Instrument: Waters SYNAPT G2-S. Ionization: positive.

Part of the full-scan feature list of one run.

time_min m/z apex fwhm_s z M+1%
6.95 391.2106 6.8e3 21 1 23
6.95 405.1581 6.3e3 32 1 36
6.95 428.1693 4.8e3 51 - -
6.99 331.1895 5.5e3 36 - -
7.02 354.1939 9.9e4 62 2 45
7.02 1193.5136 5.5e3 29 1 106
7.06 1177.5401 7.9e3 36 1 60
7.06 1155.5590 7.3e3 40 - -
7.06 781.3535 6.8e3 53 1 42
7.06 713.3497 5.0e3 51 - -
7.09 521.8022 6.7e3 51 - -
7.09 548.3149 5.2e3 53 2 71
7.14 816.3042 5.6e3 25 - -
7.17 1156.5632 4.9e3 40 1 97
7.20 757.3768 3.7e4 47 - -
7.20 813.2898 1.9e4 58 - -
7.20 783.3337 6.5e3 51 - -
7.20 530.3059 6.4e3 53 2 72
7.20 756.3738 4.8e3 51 - -
7.24 759.3736 6.6e5 47 1 42
7.24 693.3913 1.9e5 51 1 40
7.24 758.3763 4.7e4 47 - -
7.24 727.4222 3.1e4 47 1 54
7.24 521.3005 9.0e3 51 1 28
7.24 795.2780 8.9e3 58 1 56
7.24 1165.5173 5.6e3 53 1 78
7.27 740.3560 1.1e5 45 - -
7.31 299.2712 1.3e5 17 - -
7.31 812.2854 2.3e4 53 - -
7.34 743.3999 2.5e5 45 1 40
7.34 711.4025 2.1e4 49 1 38
7.34 373.1971 1.6e4 40 1 23
7.34 721.3536 1.5e4 45 - -
7.34 299.2264 1.4e4 40 - -
7.34 815.2916 9.6e3 53 - -
7.34 776.2638 7.5e3 47 - -
7.34 785.3303 5.2e3 49 - -
7.38 723.3491 3.1e5 45 1 27
7.38 317.2840 1.3e5 29 - -
7.38 803.3330 3.8e4 40 1 31
7.38 794.2739 1.5e4 55 - -
7.38 299.7958 1.1e4 15 - -
7.38 302.0829 1.1e4 49 - -
7.38 297.1839 8.8e3 45 - -
7.38 706.3427 8.3e3 40 - -
7.38 116.0603 7.1e3 25 - -
7.38 335.1943 6.3e3 43 - -
7.38 1146.4995 5.1e3 17 - -
7.41 741.3622 2.4e5 45 1 40
7.41 375.2933 1.2e5 23 - -
7.41 739.3653 1.5e4 40 - -
7.41 413.1660 1.2e4 45 - -
7.41 181.1218 1.2e4 40 - -
7.41 299.4010 1.0e4 7 - -
7.41 167.1063 7.3e3 40 - -
7.41 299.3813 6.3e3 23 - -
7.41 376.1894 6.1e3 28 - -
7.41 205.1944 6.1e3 29 - -
7.41 317.2564 5.8e3 29 - -
7.41 195.1375 5.3e3 36 - -
7.41 95.0853 5.1e3 34 - -
7.41 319.1342 4.9e3 66 - -
7.46 375.2128 4.4e6 32 1 21
7.46 317.2102 4.3e6 34 1 20
7.46 335.2204 1.8e6 36 1 19
7.46 281.1890 1.3e6 25 1 20
7.46 271.2047 6.3e5 23 1 18
7.46 289.2152 4.1e5 27 1 18
7.46 391.1864 4.1e5 38 1 20
7.46 273.1841 3.2e5 25 1 17
7.46 245.1894 3.1e5 25 1 16
7.46 291.1945 3.1e5 32 1 17
7.46 265.2153 3.0e5 34 1 17
7.46 215.1425 2.5e5 25 1 15
7.46 257.1891 2.4e5 25 1 16
7.46 247.2048 2.3e5 25 1 16
7.46 263.1997 2.0e5 29 1 17
7.46 253.1943 1.9e5 23 1 19
7.46 229.1944 1.8e5 23 1 16
7.46 201.1269 1.8e5 25 1 13
7.46 255.1737 1.8e5 23 1 18
7.46 227.1788 1.7e5 23 1 17
7.46 709.4245 1.5e5 11 1 39
7.46 651.4229 1.3e5 19 1 42
7.46 725.3911 1.0e5 32 1 40
7.46 359.2391 1.0e5 32 1 22
7.46 669.4332 9.5e4 19 1 40
7.46 263.1787 8.6e4 23 1 23
7.46 189.0905 8.4e4 29 1 12
7.46 239.1788 8.4e4 23 1 18
7.46 211.1113 7.9e4 21 1 17
7.46 183.1164 7.3e4 21 1 16
7.46 275.1993 7.2e4 27 1 17
7.46 145.1008 7.2e4 23 1 11
7.46 169.1008 6.8e4 21 1 16
7.46 215.1061 6.5e4 23 1 14
7.46 155.0852 6.3e4 21 1 16
7.46 173.0957 5.9e4 23 1 13
7.46 633.4124 5.9e4 17 1 42
7.46 171.1164 5.9e4 21 1 15
7.46 131.0853 5.9e4 23 1 11
7.46 233.1531 5.7e4 32 1 16
7.46 128.0619 5.5e4 23 - -
7.46 185.0957 5.5e4 23 1 15
7.46 141.0695 5.4e4 21 - -
7.46 187.1112 5.4e4 23 1 15
7.46 129.0693 5.2e4 23 1 16
7.46 187.1476 5.0e4 25 1 14
7.46 157.1008 4.9e4 21 1 14
7.46 197.1319 4.8e4 23 1 16
7.46 203.1423 4.8e4 25 1 15
7.46 173.1321 4.7e4 25 1 15
7.46 145.0645 4.5e4 23 1 15
7.46 159.0801 4.3e4 23 1 15
7.46 229.1217 4.3e4 23 1 18
7.46 225.1268 4.3e4 23 1 19
7.46 197.0955 4.1e4 23 1 16
7.46 159.1163 4.0e4 23 1 13
7.46 199.1112 3.9e4 23 1 15
7.46 161.0957 3.9e4 29 1 13
7.46 143.0852 3.8e4 23 1 17
7.46 203.1061 3.8e4 25 1 14
7.46 217.1578 3.3e4 23 1 17
7.46 201.0906 3.2e4 23 1 17
7.46 189.1267 3.2e4 25 1 13
7.46 147.0802 3.1e4 23 1 12
7.46 237.1631 3.0e4 21 1 20
7.46 171.0800 2.9e4 23 - -
7.46 185.1319 2.9e4 23 1 17
7.46 115.0540 2.8e4 23 - -
7.46 315.1943 2.7e4 38 1 23
7.46 117.0697 2.7e4 27 - -
7.46 165.0695 2.7e4 23 - -
7.46 153.0692 2.7e4 21 - -
7.46 773.3757 2.7e4 27 1 41
7.46 161.1320 2.6e4 25 1 14
7.46 243.2101 2.6e4 23 1 19
7.46 203.1789 2.4e4 29 1 17
7.46 167.0851 2.4e4 19 - -
7.46 152.0617 2.3e4 23 - -
7.46 199.1475 2.2e4 21 1 18
7.46 205.1582 2.2e4 25 1 15
7.46 219.1374 2.2e4 25 1 15
7.46 133.0645 2.1e4 25 - -
7.46 175.1114 2.1e4 25 - -
7.46 181.1007 2.1e4 21 - -
7.46 118.0650 2.1e4 25 - -
7.46 217.1216 2.1e4 29 1 16
7.46 149.0957 2.1e4 29 - -
7.46 183.0799 2.0e4 23 1 20
7.46 615.4016 2.0e4 17 1 45
7.46 168.0808 1.9e4 17 - -
7.46 243.1372 1.9e4 25 1 19
7.46 213.1266 1.9e4 25 - -
7.46 397.1946 1.8e4 47 1 26
7.46 205.1217 1.8e4 25 - -
7.46 219.1010 1.8e4 27 - -
7.46 235.1684 1.8e4 32 1 21
7.46 1148.5353 1.7e4 38 1 96
7.46 163.1113 1.7e4 29 - -
7.46 191.1425 1.7e4 25 - -
7.46 217.1945 1.7e4 25 1 22
7.46 142.0759 1.7e4 21 - -
7.46 119.0854 1.7e4 29 - -
7.46 239.1423 1.6e4 21 1 20
7.46 147.1164 1.6e4 32 - -
7.46 207.1161 1.6e4 23 - -
7.46 211.1476 1.6e4 23 - -
7.46 243.1736 1.6e4 23 - -
7.46 233.1167 1.5e4 32 - -
7.46 193.1007 1.4e4 17 - -
7.46 154.0767 1.4e4 19 - -
7.46 789.3500 1.3e4 30 1 44
7.46 213.1631 1.3e4 23 - -
7.46 287.1995 1.3e4 23 - -
7.46 179.0848 1.3e4 21 - -
7.46 691.4116 1.3e4 7 - -
7.46 163.1477 1.2e4 32 - -
7.46 191.1060 1.2e4 29 - -
7.46 131.0489 1.2e4 23 - -
7.46 189.1633 1.2e4 27 - -
7.46 299.3547 1.2e4 15 - -
7.46 135.0802 1.2e4 29 - -
7.46 105.0697 1.2e4 34 - -
7.46 299.4181 1.1e4 15 - -
7.46 195.1163 1.1e4 21 - -
7.46 207.1012 1.1e4 36 - -
7.46 299.2455 1.1e4 19 - -
7.46 157.0645 1.1e4 21 - -
7.46 175.1477 1.0e4 29 - -
7.46 225.1630 1.0e4 25 - -
7.46 207.1374 9.9e3 29 - -
7.46 177.1270 9.9e3 29 - -
7.46 221.1167 9.7e3 25 - -
7.46 121.1010 9.6e3 38 - -
7.46 231.1371 9.5e3 30 - -
7.46 299.1698 9.5e3 32 - -
7.46 736.3602 9.3e3 19 1 49
7.46 178.0776 9.2e3 27 - -
7.46 375.7227 9.1e3 9 - -
